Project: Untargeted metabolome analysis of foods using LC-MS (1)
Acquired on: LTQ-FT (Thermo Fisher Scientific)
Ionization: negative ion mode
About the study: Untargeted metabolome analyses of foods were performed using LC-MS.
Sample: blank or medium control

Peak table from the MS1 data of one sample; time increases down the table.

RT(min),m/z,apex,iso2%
89.61,520.090,6.9e2,-
89.61,502.215,6.5e2,-
89.61,675.524,5.5e2,-
89.61,241.181,5.5e2,-
89.61,163.863,4.6e2,-
89.66,837.224,5.2e2,-
89.70,299.259,2.2e3,-
89.70,443.224,2.0e3,-
89.70,315.254,9.2e2,-
89.70,311.169,8.0e2,-
89.70,273.207,6.3e2,-
89.70,285.207,5.4e2,-
89.70,489.193,5.0e2,-
89.75,411.234,1.0e3,-
89.75,613.847,9.9e2,-
89.75,408.268,8.9e2,-
89.80,475.214,1.3e3,-
89.80,461.234,1.1e3,-
89.80,397.255,1.0e3,-
89.80,325.184,9.1e2,-
89.80,445.221,8.1e2,-
89.80,285.029,6.5e2,-
89.80,285.243,5.2e2,-
89.80,507.203,4.8e2,-
89.85,429.244,1.8e3,-
89.85,325.220,8.5e2,-
89.85,707.513,7.2e2,-
89.85,445.239,5.7e2,-
89.85,444.227,5.3e2,-
89.90,332.252,9.6e2,-
89.90,239.202,7.5e2,-
89.90,739.503,6.9e2,-
89.90,269.212,5.5e2,-
89.90,225.062,4.8e2,-
89.94,343.267,1.7e3,-
89.94,443.242,1.2e3,-
89.94,613.833,1.2e3,-
89.94,457.203,9.3e2,-
89.94,552.451,8.4e2,-
89.94,197.191,6.7e2,-
